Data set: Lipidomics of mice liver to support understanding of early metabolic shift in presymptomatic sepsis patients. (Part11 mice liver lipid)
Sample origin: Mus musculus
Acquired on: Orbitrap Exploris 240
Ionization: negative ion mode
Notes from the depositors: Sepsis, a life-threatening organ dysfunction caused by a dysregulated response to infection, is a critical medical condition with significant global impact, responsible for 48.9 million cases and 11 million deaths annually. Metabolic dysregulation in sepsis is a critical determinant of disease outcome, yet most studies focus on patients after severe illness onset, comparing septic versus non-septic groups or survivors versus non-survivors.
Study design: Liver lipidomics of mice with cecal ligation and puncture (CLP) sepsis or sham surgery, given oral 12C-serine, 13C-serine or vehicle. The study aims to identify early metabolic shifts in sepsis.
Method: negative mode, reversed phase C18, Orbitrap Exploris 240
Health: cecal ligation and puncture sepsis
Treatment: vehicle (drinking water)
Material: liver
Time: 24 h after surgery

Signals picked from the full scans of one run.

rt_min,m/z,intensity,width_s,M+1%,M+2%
0.25,225.897,6.9e4,3,-,-
0.25,229.874,6.4e4,19,-,-
0.54,215.868,1.5e5,3,-,-
0.54,217.865,1.2e5,3,-,-
0.54,492.109,1.2e5,2,-,-
0.54,261.892,1.1e5,2,-,-
0.54,299.866,9.8e4,2,-,-
0.54,229.921,7.5e4,3,-,-
0.55,228.846,2.9e5,2,-,-
0.55,242.898,2.4e5,2,-,-
0.55,219.950,1.4e5,4,-,-
0.55,216.846,1.3e5,2,-,-
0.55,214.849,9.6e4,3,-,-
0.56,267.073,7.6e4,3,-,-
0.57,248.960,3.7e5,3,-,-
0.57,378.918,3.0e5,5,10,-
0.57,462.879,1.6e5,3,-,-
0.57,316.948,1.6e5,3,-,-
0.57,332.922,1.4e5,3,-,-
0.57,243.062,1.2e5,2,-,-
0.57,446.905,1.1e5,3,-,-
0.57,682.816,1.1e5,3,-,-
0.57,630.801,1.0e5,3,-,-
0.57,400.909,9.2e4,3,-,-
0.57,362.942,9.2e4,4,-,-
0.57,598.854,8.4e4,3,-,-
0.57,660.824,7.8e4,8,-,-
0.57,416.883,6.5e4,3,-,-
0.58,310.931,2.8e5,7,-,-
0.58,226.966,2.7e5,6,13,-
0.58,394.892,2.6e5,5,-,-
0.58,294.954,1.7e5,5,18,-
0.58,264.934,1.6e5,3,-,-
0.58,410.866,1.4e5,3,-,-
0.58,326.905,1.3e5,4,-,-
0.58,478.853,1.2e5,4,-,-
0.58,530.867,1.1e5,3,-,-
0.58,676.799,1.1e5,5,-,-
0.58,546.841,1.0e5,3,-,-
0.58,614.828,1.0e5,3,-,-
0.58,348.895,8.3e4,3,-,-
0.58,698.789,7.3e4,3,-,-
0.58,258.917,7.1e4,5,-,-
0.58,562.815,6.9e4,4,-,-
0.58,744.785,6.4e4,4,-,-
0.59,524.850,1.2e5,7,-,-
0.59,608.811,8.5e4,5,-,-
0.59,540.824,7.1e4,5,-,-
0.60,592.837,9.7e4,7,-,-
0.60,204.993,7.0e4,3,-,-
0.62,204.974,1.6e5,9,-,-
0.62,456.863,1.4e5,7,-,-
0.62,356.924,1.0e5,16,-,-
0.62,272.959,8.7e4,14,28,39
0.62,424.911,8.7e4,14,23,-
0.62,722.795,6.4e4,7,-,-
0.63,228.960,3.1e5,5,-,-
0.63,230.957,1.7e5,3,-,-
0.63,251.966,9.2e4,3,-,-
0.65,342.992,1.6e5,4,-,-
0.65,329.927,1.2e5,4,-,-
0.65,225.008,7.7e4,3,-,-
0.66,375.933,1.2e5,3,-,-
0.66,299.935,1.1e5,4,-,-
0.66,365.903,9.3e4,3,-,-
0.66,289.906,8.7e4,3,-,-
0.66,242.176,8.1e4,4,-,-
0.66,301.932,6.4e4,3,-,-
0.66,309.963,6.3e4,3,-,-
0.69,533.312,1.9e5,5,24,-
0.69,205.840,9.2e4,7,-,-
0.70,207.837,1.1e5,6,-,-
0.70,413.975,8.6e4,3,-,-
0.70,405.943,8.2e4,3,-,-
0.70,234.761,7.1e4,5,-,-
0.70,257.819,6.8e4,5,-,-
0.70,321.059,6.6e4,3,-,-
0.71,323.969,3.2e5,3,-,-
0.71,297.047,2.4e5,5,-,-
0.71,403.946,1.8e5,6,-,-
0.71,325.967,1.7e5,3,-,-
0.71,267.002,1.4e5,3,-,-
0.71,304.958,1.1e5,3,-,-
0.71,215.868,7.4e4,7,-,-
0.71,203.065,7.1e4,4,-,-
0.73,420.250,3.2e5,3,-,-
0.73,374.245,2.5e5,3,-,-
0.73,248.900,2.1e5,15,-,-
0.73,257.955,7.9e4,7,-,-
0.74,434.872,4.1e5,70,-,-
0.74,502.859,3.0e5,76,-,-
0.74,297.107,3.0e5,3,-,-
0.74,381.950,2.4e5,2,-,-
0.74,338.984,2.4e5,3,-,-
0.74,397.945,2.4e5,3,-,-
0.74,529.166,2.4e5,3,-,-
0.74,538.061,2.1e5,3,-,-
0.74,353.013,2.1e5,3,-,-
0.74,378.857,1.8e5,3,-,-
0.74,446.844,1.4e5,4,-,-
